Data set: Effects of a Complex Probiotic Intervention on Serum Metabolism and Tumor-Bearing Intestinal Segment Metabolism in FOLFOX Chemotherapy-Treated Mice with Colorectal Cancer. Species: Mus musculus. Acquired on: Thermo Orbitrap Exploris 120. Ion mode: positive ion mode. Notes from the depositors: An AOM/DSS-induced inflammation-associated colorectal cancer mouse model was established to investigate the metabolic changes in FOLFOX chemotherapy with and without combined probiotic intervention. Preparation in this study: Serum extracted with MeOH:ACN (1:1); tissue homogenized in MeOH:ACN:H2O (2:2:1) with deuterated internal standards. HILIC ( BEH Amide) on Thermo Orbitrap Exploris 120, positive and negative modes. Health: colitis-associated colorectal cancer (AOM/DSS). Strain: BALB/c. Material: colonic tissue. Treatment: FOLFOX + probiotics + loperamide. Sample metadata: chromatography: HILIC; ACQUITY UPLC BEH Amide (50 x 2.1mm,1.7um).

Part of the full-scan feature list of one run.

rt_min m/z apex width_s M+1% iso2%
0.62 85.395 5.3e5 7 - -
0.62 87.736 4.6e5 5 - -
0.62 312.362 4.1e5 3 - -
0.62 710.511 3.0e5 5 - -
0.64 81.395 2.7e6 2 - -
0.64 284.331 1.6e6 3 - -
0.64 700.525 1.6e6 7 40 -
0.64 716.558 1.5e6 8 48 -
0.64 84.733 1.4e6 7 - -
0.64 84.062 1.0e6 7 - -
0.64 82.957 9.1e5 6 - -
0.64 82.733 6.9e5 6 - -
0.64 788.520 6.1e5 5 - -
0.64 608.384 5.1e5 5 - -
0.64 83.068 4.3e5 7 - -
0.64 189.644 4.1e5 6 - -
0.64 190.148 2.8e5 7 - -
0.64 82.844 2.7e5 8 - -
0.64 79.842 2.5e5 7 - -
0.64 85.507 2.3e5 7 - -
0.64 86.840 2.1e5 5 - -
0.64 190.399 1.8e5 5 - -
0.65 720.589 2.2e6 8 42 -
0.65 728.558 1.7e6 7 - -
0.65 184.073 1.2e6 10 - -
0.65 370.368 7.9e5 3 - -
0.65 786.521 6.9e5 3 - -
0.65 302.305 4.9e5 6 - -
0.65 82.281 2.9e5 7 - -
0.66 702.542 2.0e6 9 47 -
0.66 366.336 1.9e6 4 26 -
0.66 256.300 1.2e6 4 28 -
0.66 340.320 8.7e5 3 - -
0.66 784.076 6.2e5 5 45 -
0.66 84.947 3.1e5 6 - -
0.66 674.510 2.5e5 7 - -
0.66 309.109 2.3e5 9 - -
0.66 84.844 1.9e5 7 - -
0.67 760.674 1.6e6 9 44 -
0.67 84.081 1.5e6 7 - -
0.67 81.507 1.4e6 8 - -
0.67 168.065 1.2e6 13 - -
0.67 771.065 4.9e5 6 67 -
0.67 738.506 4.6e5 10 70 -
0.67 770.060 4.2e5 5 - -
0.67 762.502 3.8e5 8 - -
0.67 752.517 3.1e5 6 72 -
0.67 82.953 3.0e5 7 - -
0.67 82.505 2.5e5 7 - -
0.68 721.556 2.7e6 8 32 -
0.68 81.731 1.8e6 8 - -
0.68 728.520 1.3e6 9 52 -
0.68 318.279 5.6e5 3 - -
0.68 81.171 5.1e5 7 - -
0.68 184.206 5.0e5 5 - -
0.68 81.842 4.2e5 7 - -
0.68 652.412 3.1e5 7 - -
0.68 356.213 2.7e5 4 - -
0.68 338.305 2.1e5 3 - -
0.69 228.268 2.3e6 5 16 -
0.69 314.305 5.4e5 4 - -
0.69 702.505 4.4e5 7 - -
0.69 493.225 4.0e5 6 - -
0.69 82.729 3.7e5 7 - -
0.69 758.063 2.5e5 9 - -
0.70 692.557 9.6e5 8 60 -
0.70 180.086 7.4e5 7 - -
0.70 714.506 5.7e5 8 - -
0.70 690.543 4.3e5 7 - -
0.70 455.188 3.8e5 3 - -
0.70 732.486 3.6e5 4 - -
0.70 696.438 3.3e5 6 - -
0.70 348.326 3.1e5 4 - -
0.70 81.283 2.2e5 6 - -
0.70 796.076 1.7e5 6 - -
0.71 78.505 9.0e5 7 - -
0.71 826.596 8.0e5 7 57 -
0.71 150.055 7.3e5 15 - -
0.71 99.055 6.2e5 28 - -
0.71 692.521 5.1e5 7 - -
0.71 734.637 4.3e5 5 - -
0.71 78.616 3.5e5 7 - -
0.71 797.624 2.9e5 7 - -
0.71 381.263 2.8e5 7 - -
0.71 79.614 2.4e5 8 - -
0.71 540.446 2.4e5 73 - -
0.71 80.062 2.3e5 7 - -
0.71 302.170 2.2e5 6 - -
0.71 314.341 2.1e5 5 - -
0.72 113.071 2.0e6 5 - -
0.72 678.505 1.0e6 7 47 -
0.72 300.191 6.7e5 7 - -
0.72 97.076 5.1e5 31 - -
0.72 509.219 3.8e5 7 48 -
0.72 81.045 2.9e5 27 - -
0.72 354.235 2.7e5 8 - -
0.72 379.248 2.2e5 6 - -
0.73 690.506 5.1e5 9 46 -
0.73 842.588 3.4e5 7 62 -
0.73 750.599 2.8e5 6 - -
0.73 740.462 2.7e5 3 - -
0.73 676.490 2.4e5 7 - -
0.73 337.273 2.3e5 9 - -
0.73 744.497 2.2e5 7 - -
0.73 788.532 1.9e5 3 - -
0.73 782.058 1.9e5 7 - -
0.73 493.292 1.7e5 12 - -
0.73 757.051 1.7e5 4 - -
0.75 207.097 1.6e6 5 - -
0.75 270.315 9.9e5 7 21 -
0.75 531.310 7.2e5 11 27 -
0.75 517.330 6.7e5 9 - -
0.75 800.581 6.3e5 9 55 -
0.75 370.258 6.0e5 13 - -
0.75 802.593 5.4e5 9 60 -
0.75 500.304 5.3e5 11 30 -
0.75 167.081 5.1e5 25 - -
0.75 482.404 2.7e5 33 - -
0.75 189.087 2.6e5 3 - -
0.75 122.071 2.1e5 29 - -
0.75 815.561 1.7e5 7 - -
0.76 226.180 2.2e6 3 16 -
0.76 244.190 1.6e6 3 - -
0.76 177.087 1.4e6 4 - -
0.76 281.095 8.3e5 9 - -
0.76 337.237 5.2e5 5 - -
0.76 159.076 4.8e5 4 - -
0.76 246.097 4.4e5 5 - -
0.76 529.529 3.4e5 5 - -
0.76 120.065 3.1e5 19 - -
0.76 279.098 2.8e5 18 - -
0.76 198.185 2.5e5 3 - -
0.76 430.404 2.5e5 5 - -
0.76 129.102 2.5e5 29 - -
0.76 162.077 2.2e5 24 - -
0.76 266.172 2.0e5 3 - -
0.76 187.107 1.9e5 7 - -
0.76 152.070 1.7e5 25 - -
0.77 274.274 1.7e6 19 18 -
0.77 242.284 1.6e6 7 20 -
0.77 251.077 1.1e6 5 - -
0.77 217.118 8.4e5 4 - -
0.77 325.104 7.6e5 4 - -
0.77 233.092 7.1e5 25 - -
0.77 212.118 6.5e5 7 - -
0.77 509.287 3.4e5 12 - -
0.77 187.225 2.8e5 19 - -
0.77 99.092 2.2e5 21 - -
0.77 538.519 1.8e5 23 - -
0.78 108.055 2.4e6 25 - -
0.78 166.050 1.2e6 6 - -
0.78 110.071 8.4e5 26 - -
0.78 171.055 7.5e5 25 - -
0.78 400.305 7.3e5 7 29 -
0.78 149.071 5.5e5 23 - -
0.78 511.302 3.9e5 13 - -
0.78 460.269 3.8e5 9 - -
0.78 186.066 3.4e5 23 - -
0.78 814.560 2.8e5 12 - -
0.78 660.512 2.7e5 9 - -
0.78 496.420 2.3e5 69 - -
0.78 234.123 2.0e5 5 - -
0.78 363.082 1.9e5 23 - -
0.78 224.076 1.9e5 16 - -
0.79 320.294 1.5e6 5 29 -
0.79 398.290 5.0e5 7 - -
0.79 291.079 4.7e5 4 - -
0.79 497.279 4.5e5 8 31 -
0.79 452.221 2.9e5 9 - -
0.79 427.151 2.8e5 11 - -
0.79 286.089 1.7e5 7 - -
0.80 200.237 1.0e6 6 11 -
0.80 346.331 8.5e5 4 29 -
0.80 232.129 7.6e5 5 - -
0.80 214.118 4.1e5 5 - -
0.80 118.086 3.0e5 29 - -
0.80 247.053 2.3e5 25 - -
0.80 219.076 2.2e5 17 - -
0.80 777.581 2.1e5 9 - -
0.80 775.561 2.1e5 8 - -
0.80 842.630 2.0e5 11 - -
0.80 158.012 2.0e5 23 - -
0.80 360.137 1.9e5 8 - -
0.80 849.560 1.8e5 24 - -
0.81 189.066 2.2e6 23 - -
0.81 286.310 6.4e5 9 - -
0.81 282.119 4.2e5 5 - -
0.81 246.069 3.6e5 24 - -
0.81 206.066 1.9e5 19 - -
0.81 622.443 1.8e5 8 - -
0.82 231.058 1.2e6 27 - -
0.82 426.148 1.2e6 11 - -
0.82 440.300 7.5e5 6 26 -
0.82 248.124 3.0e5 5 - -
0.82 192.047 2.8e5 6 - -
0.82 267.108 2.6e5 5 - -
0.82 209.074 2.4e5 5 - -
0.82 464.283 2.4e5 8 - -
0.82 513.318 2.2e5 11 - -
0.82 367.172 1.8e5 7 - -
